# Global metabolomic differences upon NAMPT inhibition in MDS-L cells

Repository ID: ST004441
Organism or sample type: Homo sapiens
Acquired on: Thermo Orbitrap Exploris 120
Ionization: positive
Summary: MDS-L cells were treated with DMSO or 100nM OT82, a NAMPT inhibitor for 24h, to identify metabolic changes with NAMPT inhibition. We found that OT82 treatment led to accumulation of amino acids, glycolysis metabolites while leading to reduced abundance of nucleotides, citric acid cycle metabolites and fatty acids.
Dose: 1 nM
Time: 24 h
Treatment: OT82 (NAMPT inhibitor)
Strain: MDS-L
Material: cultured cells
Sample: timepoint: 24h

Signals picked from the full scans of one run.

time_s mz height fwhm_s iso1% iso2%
130 177.127 5.5e4 2 - -
131 99.512 2.1e5 5 - -
131 295.190 2.0e5 1 - -
131 483.249 1.6e5 2 45 -
131 277.096 1.6e5 2 - -
131 135.079 7.6e4 2 - -
131 137.987 4.1e4 5 - -
131 474.284 4.0e4 2 - -
131 445.314 3.7e4 3 - -
131 133.064 3.7e4 2 - -
131 114.966 3.4e4 3 - -
131 281.295 2.9e5 3 25 -
131 502.280 1.0e5 2 - -
131 462.249 8.4e4 1 - -
131 484.385 6.5e4 4 - -
131 376.357 5.7e4 2 - -
131 109.524 4.9e4 4 - -
131 563.140 4.5e4 2 - -
131 237.185 3.6e4 4 - -
131 438.343 3.2e4 2 - -
131 172.170 1.1e5 2 - -
131 839.419 3.6e4 2 - -
131 340.321 2.2e5 2 31 -
132 145.986 8.3e4 7 - -
132 83.208 2.4e5 3 - -
132 134.095 1.6e5 3 - -
132 134.097 1.4e5 3 - -
132 304.894 3.8e5 9 - -
132 67.042 1.2e5 6 - -
133 372.882 1.5e5 11 - -
133 82.048 1.0e5 3 - -
133 699.632 3.6e5 2 59 40
133 352.897 1.1e5 2 - -
133 174.128 1.6e5 108 - -
133 241.272 1.2e5 3 - -
133 90.007 1.2e5 3 - -
133 138.995 1.1e5 5 - -
133 343.787 1.5e5 2 - -
133 186.981 1.3e5 10 - -
133 804.552 7.2e4 8 - -
134 183.988 1.3e5 12 - -
134 87.004 9.2e4 2 - -
134 155.993 8.3e4 5 - -
134 132.035 7.4e4 2 - -
134 128.904 7.8e4 3 - -
134 306.895 6.9e4 3 - -
134 183.080 1.3e5 1 - -
134 440.869 1.2e5 2 - -
134 155.994 9.5e4 4 - -
134 746.570 8.3e4 3 - -
134 90.009 1.6e5 8 - -
134 163.991 1.3e5 6 - -
134 785.589 8.9e4 2 - -
134 412.327 8.2e4 1 - -
135 90.507 1.2e5 2 - -
135 735.574 1.2e5 5 - -
135 781.556 7.7e4 5 - -
135 498.400 5.7e4 2 - -
135 288.254 2.6e5 2 - -
135 159.969 2.3e5 2 - -
135 80.037 2.1e5 11 - -
135 756.553 1.3e5 7 - -
135 323.162 1.1e5 2 - -
135 111.968 5.8e4 3 - -
135 319.189 4.7e4 1 - -
135 752.559 4.4e4 4 - -
135 302.233 3.5e5 2 - -
135 426.358 1.7e5 3 35 -
135 285.206 1.4e5 3 - -
135 330.264 1.1e5 2 - -
135 329.230 7.2e4 2 - -
135 343.212 3.9e4 4 - -
136 99.014 2.2e5 4 - -
136 209.946 1.6e5 8 - -
136 328.357 1.2e5 3 - -
136 120.026 4.3e4 2 - -
136 132.102 4.3e4 3 - -
136 406.748 3.6e4 2 - -
136 142.962 3.2e4 2 - -
136 109.023 4.8e5 7 - -
136 391.165 2.8e5 2 22 -
136 205.017 2.2e5 19 - -
136 414.241 1.8e5 1 33 -
136 111.522 1.3e5 5 - -
136 100.510 1.1e5 5 - -
136 393.740 1.0e5 1 - -
136 193.122 8.9e4 2 - -
136 68.993 7.7e4 5 - -
136 129.128 7.6e4 1 - -
136 830.568 7.3e4 6 - -
136 746.606 5.9e4 6 - -
136 99.055 5.5e4 2 - -
136 415.303 5.0e4 2 - -
136 269.165 5.0e4 1 - -
136 230.212 4.7e4 2 - -
136 766.575 4.7e4 6 - -
136 299.258 4.6e4 1 - -
136 277.177 4.5e4 2 - -
136 459.330 4.5e4 2 - -
136 367.246 4.4e4 3 - -
136 82.945 4.0e4 3 - -
136 372.347 4.0e4 2 - -
136 415.261 4.0e4 1 - -
136 328.915 3.8e4 3 - -
136 306.307 3.2e4 3 - -
136 457.314 3.0e4 2 - -
136 99.512 2.3e5 2 - -
136 386.209 1.6e5 1 - -
136 427.141 1.6e5 1 33 35
136 358.347 1.3e5 3 39 -
136 346.347 1.2e5 3 - -
136 450.217 8.7e4 1 - -
136 149.060 7.1e4 2 - -
136 199.169 6.9e4 2 - -
136 405.160 5.5e4 1 - -
136 281.248 5.4e4 2 - -
136 114.017 5.4e4 2 - -
136 407.756 5.3e4 1 - -
136 744.554 5.0e4 3 - -
136 352.793 4.6e4 1 - -
136 704.523 4.1e4 2 - -
136 291.193 3.6e4 3 - -
136 184.001 3.5e4 3 - -
136 536.613 3.4e4 3 - -
136 731.542 3.4e4 3 - -
136 133.905 3.3e4 4 - -
136 209.154 1.8e5 2 - -
136 452.214 5.4e4 1 - -
136 422.186 4.9e4 1 - -
136 428.374 3.4e4 2 - -
137 130.159 3.1e5 10 - -
137 90.507 1.3e5 4 - -
137 90.008 1.3e5 4 - -
137 182.009 1.2e5 2 - -
137 361.222 4.9e4 4 - -
137 323.123 3.4e4 1 - -
137 365.194 3.2e4 1 - -
137 772.525 3.2e4 3 - -
137 787.604 3.0e4 4 - -
137 474.285 6.3e4 2 - -
137 508.857 5.1e4 14 - -
137 435.177 4.5e4 3 - -
137 244.227 4.3e4 2 - -
137 473.345 3.9e4 2 - -
137 143.959 3.4e4 4 - -
137 542.207 3.1e4 1 - -
137 479.241 8.3e4 1 - -
137 570.238 5.1e4 1 - -
137 502.317 4.9e4 1 - -
137 547.163 4.2e4 2 - -
137 376.357 3.7e4 1 - -
137 831.571 3.4e4 6 - -
137 305.209 3.2e4 3 - -
137 806.569 5.2e4 10 - -
137 421.199 3.7e4 2 - -
137 832.584 3.3e4 7 - -
137 728.521 3.3e4 7 - -
137 321.240 3.2e4 8 - -
137 281.165 3.0e4 2 - -
138 184.986 2.8e5 10 7 -
138 140.996 3.9e4 8 - -
138 444.274 3.1e4 2 - -
138 424.363 3.0e4 3 - -
138 327.214 1.3e5 4 17 -
138 399.193 3.0e4 1 - -
138 321.204 1.8e5 3 25 -
138 421.175 9.4e4 1 - -
138 444.251 8.2e4 2 26 -
138 316.248 4.9e4 3 - -
138 416.220 3.3e4 1 - -
139 179.093 5.9e4 2 - -
139 602.448 2.9e4 3 - -
139 322.259 2.9e4 4 - -
139 450.204 9.4e4 1 - -
139 433.178 9.0e4 1 24 -
139 480.233 6.5e4 1 - -
139 558.422 4.5e4 2 - -
139 333.203 3.6e4 4 - -
139 452.202 3.3e4 1 - -
139 407.183 3.3e5 2 25 -
139 326.378 3.2e5 3 24 -
139 478.236 2.1e5 2 - -
139 430.259 1.9e5 1 28 -
139 251.128 1.1e5 2 - -
139 455.160 1.1e5 1 - -
139 178.068 3.6e4 2 - -
139 255.232 3.4e4 2 - -
139 519.351 3.2e4 2 - -
139 423.157 3.0e4 1 - -
139 83.061 3.8e5 1 - -
139 99.055 3.0e5 1 - -
139 297.242 6.1e4 2 - -
139 514.395 5.7e4 2 - -
139 263.128 4.9e4 2 - -
139 342.300 4.5e4 2 - -
140 414.228 4.1e5 2 25 -
140 419.183 3.1e5 1 27 -
140 397.201 1.2e5 1 27 -
140 319.224 7.6e4 3 16 -
140 470.369 7.2e4 2 26 -
